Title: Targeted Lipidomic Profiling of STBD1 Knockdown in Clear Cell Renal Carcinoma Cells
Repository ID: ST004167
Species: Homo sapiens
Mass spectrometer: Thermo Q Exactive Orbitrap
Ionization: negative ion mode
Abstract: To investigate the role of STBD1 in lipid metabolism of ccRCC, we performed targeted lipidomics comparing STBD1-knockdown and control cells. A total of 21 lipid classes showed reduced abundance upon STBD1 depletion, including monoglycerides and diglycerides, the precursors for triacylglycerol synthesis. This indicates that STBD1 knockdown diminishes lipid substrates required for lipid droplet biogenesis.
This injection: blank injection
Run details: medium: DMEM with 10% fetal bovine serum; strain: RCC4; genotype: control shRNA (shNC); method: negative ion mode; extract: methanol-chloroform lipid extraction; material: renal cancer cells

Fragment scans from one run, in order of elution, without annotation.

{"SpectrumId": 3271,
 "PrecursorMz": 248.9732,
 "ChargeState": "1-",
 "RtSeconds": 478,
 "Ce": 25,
 "ms2": [[112.9844, 12], [248.9731, 999]]}

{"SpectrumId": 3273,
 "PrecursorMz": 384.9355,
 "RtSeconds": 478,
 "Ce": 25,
 "ms2": [[93.3035, 76], [94.2927, 72], [97.4774, 220], [112.9844, 999], [120.5612, 66], [175.3454, 76], [180.9726, 115], [295.1331, 76]]}

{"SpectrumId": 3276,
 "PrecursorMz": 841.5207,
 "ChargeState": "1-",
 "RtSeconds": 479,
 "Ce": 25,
 "ms2": [[109.8844, 73], [143.0098, 67], [212.8220, 75], [229.9775, 90], [281.2490, 999], [283.6857, 71], [351.7007, 74], [773.5305, 403]]}

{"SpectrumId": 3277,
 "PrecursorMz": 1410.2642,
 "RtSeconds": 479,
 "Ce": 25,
 "ms2": [[84.1405, 406], [97.4770, 999], [115.4375, 441], [125.5706, 358], [128.3546, 415], [131.2334, 373], [141.0808, 464], [258.2310, 417], [374.5152, 386], [1096.9056, 506]]}

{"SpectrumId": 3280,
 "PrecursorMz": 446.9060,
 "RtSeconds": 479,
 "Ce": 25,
 "ms2": [[82.8622, 198], [97.4760, 222], [107.2676, 165], [123.4780, 146], [135.7160, 169], [174.9557, 999], [177.4692, 143], [214.4550, 170], [242.9435, 331], [341.9012, 144], [356.4520, 141]]}

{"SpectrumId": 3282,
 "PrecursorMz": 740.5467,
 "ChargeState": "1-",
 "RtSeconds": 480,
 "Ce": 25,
 "ms2": [[152.9949, 98], [171.0055, 27], [241.2171, 355], [288.2927, 999], [377.2102, 36], [469.2574, 41], [740.5466, 517]]}

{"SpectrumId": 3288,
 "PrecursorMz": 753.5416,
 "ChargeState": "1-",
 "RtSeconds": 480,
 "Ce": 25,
 "ms2": [[93.9703, 133], [152.9949, 449], [241.2173, 982], [258.7409, 152], [288.2929, 338], [377.2097, 613], [395.2204, 337], [570.9651, 171], [666.5076, 999], [753.5363, 196]]}

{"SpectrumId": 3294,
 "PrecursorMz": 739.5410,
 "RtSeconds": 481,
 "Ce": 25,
 "ms2": [[78.0801, 70], [83.1093, 64], [152.9954, 83], [157.8192, 65], [168.0421, 82], [241.2180, 313], [287.2865, 999], [311.1709, 65], [370.1737, 77], [626.4549, 84], [662.1334, 78], [687.5422, 206], [739.5401, 364]]}

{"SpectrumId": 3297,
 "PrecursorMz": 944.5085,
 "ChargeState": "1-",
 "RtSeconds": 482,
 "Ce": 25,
 "ms2": [[112.9847, 146], [200.0664, 92], [241.2156, 191], [288.2933, 670], [538.6954, 103], [740.5460, 999], [833.6406, 116]]}

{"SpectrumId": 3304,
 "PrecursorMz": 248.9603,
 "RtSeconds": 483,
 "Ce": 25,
 "ms2": [[112.9844, 999]]}

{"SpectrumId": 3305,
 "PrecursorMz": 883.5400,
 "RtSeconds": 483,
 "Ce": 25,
 "ms2": [[112.9844, 999], [180.9717, 76], [229.9309, 24], [687.5461, 103]]}

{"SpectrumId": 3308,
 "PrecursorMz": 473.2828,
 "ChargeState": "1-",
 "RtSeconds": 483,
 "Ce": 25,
 "ms2": [[108.1462, 44], [124.9243, 45], [267.7537, 57], [382.3354, 43], [407.9055, 44], [473.2823, 999]]}

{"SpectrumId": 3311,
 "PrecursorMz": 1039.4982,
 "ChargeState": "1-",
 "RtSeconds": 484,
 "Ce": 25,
 "ms2": [[122.0661, 143], [135.1550, 158], [153.9617, 175], [330.9821, 164], [389.0250, 184], [697.6379, 159], [782.8917, 179], [835.5366, 999], [836.3322, 168], [928.4910, 163], [968.3994, 165]]}

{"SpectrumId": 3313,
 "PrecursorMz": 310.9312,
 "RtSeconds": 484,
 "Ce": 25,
 "ms2": [[92.8978, 77], [149.0963, 219], [174.9556, 999]]}

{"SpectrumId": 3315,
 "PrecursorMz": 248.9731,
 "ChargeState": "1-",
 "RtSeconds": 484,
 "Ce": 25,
 "ms2": [[112.9843, 16], [248.9732, 999]]}

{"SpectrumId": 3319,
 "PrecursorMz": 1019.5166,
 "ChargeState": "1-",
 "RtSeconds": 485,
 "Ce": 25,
 "ms2": [[112.9844, 999], [138.0119, 31], [180.9722, 145], [248.9599, 189], [625.7535, 34], [796.9736, 32]]}

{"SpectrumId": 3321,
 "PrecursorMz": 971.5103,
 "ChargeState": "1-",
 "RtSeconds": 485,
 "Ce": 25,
 "ms2": [[129.0497, 67], [192.8364, 82], [241.0116, 146], [255.2334, 78], [281.2505, 116], [423.9250, 82], [522.1418, 68], [579.2862, 78], [835.5363, 999]]}

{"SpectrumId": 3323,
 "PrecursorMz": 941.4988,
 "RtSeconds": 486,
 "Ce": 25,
 "ms2": [[78.9170, 131], [102.9555, 999], [112.9840, 150], [204.7805, 65], [230.0313, 86], [238.9320, 109]]}

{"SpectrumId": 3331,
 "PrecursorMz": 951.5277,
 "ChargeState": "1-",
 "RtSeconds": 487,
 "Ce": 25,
 "ms2": [[112.9844, 999], [130.1122, 23], [180.9731, 58], [248.9600, 56], [272.1120, 21], [273.7892, 27], [359.1838, 26], [513.8810, 24], [549.3328, 22]]}

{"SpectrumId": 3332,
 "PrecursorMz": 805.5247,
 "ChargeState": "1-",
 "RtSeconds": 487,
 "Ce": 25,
 "ms2": [[102.9555, 999], [209.0428, 46], [210.0930, 41], [213.2409, 41], [278.1440, 42], [687.5440, 144]]}

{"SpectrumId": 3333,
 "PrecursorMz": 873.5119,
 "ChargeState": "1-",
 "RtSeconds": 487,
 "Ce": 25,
 "ms2": [[79.0016, 74], [102.9555, 999], [110.0841, 83], [112.9842, 85], [135.1020, 85], [211.7757, 73], [230.1659, 89], [241.0118, 152], [269.2491, 85], [375.7017, 79], [434.2938, 74], [464.1725, 86], [687.5459, 167]]}

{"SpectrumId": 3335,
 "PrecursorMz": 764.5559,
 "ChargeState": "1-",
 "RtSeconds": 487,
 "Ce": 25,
 "ms2": [[91.8488, 593], [97.4785, 776], [187.4631, 462], [198.7169, 540], [576.4931, 767], [687.5397, 999]]}

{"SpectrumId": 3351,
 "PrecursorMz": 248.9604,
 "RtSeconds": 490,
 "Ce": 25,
 "ms2": [[112.9843, 999]]}

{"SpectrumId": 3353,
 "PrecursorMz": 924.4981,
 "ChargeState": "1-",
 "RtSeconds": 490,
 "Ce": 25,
 "ms2": [[80.0843, 128], [152.9952, 246], [186.9285, 136], [283.2652, 220], [419.2571, 382], [546.2817, 249], [698.3472, 178], [856.5113, 999]]}

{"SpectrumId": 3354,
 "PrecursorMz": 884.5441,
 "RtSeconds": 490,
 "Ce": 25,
 "ms2": [[107.9928, 64], [112.9843, 999], [118.9158, 60], [230.1274, 84], [355.3830, 73], [451.4526, 70], [688.5494, 150]]}

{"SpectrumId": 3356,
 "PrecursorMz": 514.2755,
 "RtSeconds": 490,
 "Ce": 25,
 "ms2": [[99.9238, 395], [115.9192, 354], [116.9272, 999], [145.9312, 145], [408.1357, 125], [466.0283, 138], [485.2756, 146], [488.2968, 328], [514.2753, 464]]}

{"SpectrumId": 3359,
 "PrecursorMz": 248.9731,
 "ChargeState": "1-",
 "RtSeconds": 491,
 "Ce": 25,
 "ms2": [[112.9843, 15], [248.9732, 999]]}

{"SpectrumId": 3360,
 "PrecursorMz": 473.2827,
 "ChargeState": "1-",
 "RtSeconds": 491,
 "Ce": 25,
 "ms2": [[81.0937, 19], [97.4768, 91], [118.6662, 19], [130.4162, 17], [139.6565, 22], [157.3006, 23], [236.6381, 21], [330.6168, 22], [473.2823, 999]]}

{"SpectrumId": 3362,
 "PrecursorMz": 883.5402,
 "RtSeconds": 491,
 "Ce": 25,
 "ms2": [[93.8599, 40], [112.9844, 999], [138.9919, 46], [158.0519, 45], [180.9726, 69], [354.9426, 43], [448.7166, 43], [473.6713, 51], [687.5474, 103], [828.7243, 50]]}

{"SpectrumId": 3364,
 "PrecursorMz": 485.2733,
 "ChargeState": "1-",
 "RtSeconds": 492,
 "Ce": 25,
 "ms2": [[84.0191, 64], [100.9318, 204], [115.9194, 522], [116.9273, 999], [192.1191, 78], [279.7556, 72], [291.0457, 73], [368.8482, 70], [463.6933, 88], [485.2728, 312]]}

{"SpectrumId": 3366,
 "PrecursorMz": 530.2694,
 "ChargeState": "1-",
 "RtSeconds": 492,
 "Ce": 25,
 "ms2": [[77.9536, 472], [99.9238, 890], [115.9195, 999], [116.9273, 719], [240.0865, 528]]}

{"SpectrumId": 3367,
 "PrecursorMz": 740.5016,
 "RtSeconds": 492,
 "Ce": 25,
 "ms2": [[80.9140, 31], [152.9949, 84], [171.0063, 42], [187.9197, 31], [227.2005, 183], [241.2171, 404], [255.2326, 165], [288.2925, 999], [588.5383, 38], [688.5465, 74], [690.5074, 140]]}

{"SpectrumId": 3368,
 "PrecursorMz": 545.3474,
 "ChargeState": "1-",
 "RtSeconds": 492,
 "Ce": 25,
 "ms2": [[159.8929, 244], [160.8918, 999], [214.2253, 260], [227.0630, 252], [545.3521, 284]]}

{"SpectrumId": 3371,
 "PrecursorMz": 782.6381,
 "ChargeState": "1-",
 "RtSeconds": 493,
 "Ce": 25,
 "ms2": [[78.9576, 47], [168.0423, 182], [722.6167, 999]]}

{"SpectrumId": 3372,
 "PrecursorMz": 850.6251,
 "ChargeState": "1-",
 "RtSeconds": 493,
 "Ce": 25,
 "ms2": [[112.9843, 999], [255.2338, 23], [327.2350, 22], [722.6157, 102]]}

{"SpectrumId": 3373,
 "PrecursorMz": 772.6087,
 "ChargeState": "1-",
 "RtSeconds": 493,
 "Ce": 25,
 "ms2": [[78.9570, 53], [168.0422, 150], [271.8126, 21], [722.6165, 999]]}

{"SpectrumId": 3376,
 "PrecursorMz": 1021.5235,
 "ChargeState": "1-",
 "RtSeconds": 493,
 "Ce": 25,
 "ms2": [[89.8896, 40], [152.9945, 114], [217.7530, 47], [241.0124, 243], [283.2633, 184], [303.2325, 274], [341.0343, 48], [355.3618, 48], [419.2568, 113], [581.3067, 134], [885.5485, 999]]}

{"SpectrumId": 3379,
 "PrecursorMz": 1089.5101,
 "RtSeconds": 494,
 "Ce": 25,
 "ms2": [[100.0281, 100], [133.1156, 92], [200.1636, 107], [241.0124, 166], [283.2636, 202], [303.2325, 186], [330.9810, 234], [398.9682, 155], [419.2573, 139], [576.3026, 100], [576.4012, 333], [581.3119, 183], [621.0448, 97], [885.5490, 999], [952.5551, 96]]}

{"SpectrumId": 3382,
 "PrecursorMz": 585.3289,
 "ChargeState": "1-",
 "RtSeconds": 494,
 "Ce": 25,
 "ms2": [[159.0838, 999]]}

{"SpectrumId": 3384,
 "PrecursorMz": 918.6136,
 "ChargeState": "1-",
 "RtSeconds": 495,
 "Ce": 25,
 "ms2": [[112.9844, 999], [180.9724, 76], [722.6180, 111]]}

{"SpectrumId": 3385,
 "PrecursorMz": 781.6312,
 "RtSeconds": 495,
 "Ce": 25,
 "ms2": [[78.9572, 28], [168.0424, 166], [721.6105, 999]]}

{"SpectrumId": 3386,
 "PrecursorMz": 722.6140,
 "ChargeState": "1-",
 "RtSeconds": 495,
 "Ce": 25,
 "ms2": [[78.9576, 105], [146.9994, 7], [168.0423, 358], [677.2204, 20], [722.6167, 999]]}

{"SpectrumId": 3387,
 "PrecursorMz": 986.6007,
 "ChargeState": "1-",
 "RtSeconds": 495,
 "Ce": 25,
 "ms2": [[107.9708, 21], [112.9843, 999], [180.9722, 108], [248.9600, 64], [514.9660, 20]]}

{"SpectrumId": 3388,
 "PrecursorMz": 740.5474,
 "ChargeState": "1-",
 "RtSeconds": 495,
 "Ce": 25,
 "ms2": [[152.9954, 77], [155.9350, 39], [164.8903, 40], [178.1744, 47], [188.1809, 43], [227.2010, 213], [241.2173, 309], [255.2330, 192], [288.2926, 999], [507.8564, 51], [690.5048, 103], [740.5451, 526]]}

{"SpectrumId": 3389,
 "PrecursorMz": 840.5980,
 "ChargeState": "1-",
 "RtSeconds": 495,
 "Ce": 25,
 "ms2": [[102.9555, 999], [115.1379, 39], [256.9644, 38], [269.2691, 49], [722.6190, 164]]}

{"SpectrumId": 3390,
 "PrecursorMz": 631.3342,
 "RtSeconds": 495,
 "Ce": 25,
 "ms2": [[112.0864, 349], [138.8999, 350], [159.0840, 999], [225.0411, 308], [278.0187, 420], [282.8441, 333], [539.0411, 303], [576.3344, 501], [576.4177, 783], [576.4963, 460]]}

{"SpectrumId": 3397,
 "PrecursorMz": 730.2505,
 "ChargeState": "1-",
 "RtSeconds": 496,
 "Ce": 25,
 "ms2": [[174.8594, 200], [641.2656, 680], [672.2406, 999], [685.2543, 779], [730.2525, 777]]}

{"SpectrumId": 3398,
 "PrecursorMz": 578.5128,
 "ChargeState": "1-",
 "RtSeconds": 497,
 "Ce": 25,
 "ms2": [[189.1244, 952], [189.1419, 836], [281.9410, 801], [447.6957, 783], [504.4980, 893], [542.1796, 999]]}

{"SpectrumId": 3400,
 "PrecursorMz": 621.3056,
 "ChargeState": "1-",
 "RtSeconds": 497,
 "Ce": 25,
 "ms2": [[75.9036, 748], [148.1406, 861], [159.0842, 887], [182.0855, 999], [404.7652, 855]]}

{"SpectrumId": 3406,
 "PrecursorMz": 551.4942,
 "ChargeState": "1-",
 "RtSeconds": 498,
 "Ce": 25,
 "ms2": [[86.4958, 222], [97.4755, 999], [105.2461, 171], [136.8097, 206], [229.5392, 199], [281.2420, 206], [288.8999, 179], [431.3411, 207]]}

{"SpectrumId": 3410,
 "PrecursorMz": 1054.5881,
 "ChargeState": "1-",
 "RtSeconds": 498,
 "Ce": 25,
 "ms2": [[80.9306, 51], [112.9843, 999], [180.9726, 237], [198.9675, 63], [248.9603, 225], [885.0035, 65]]}
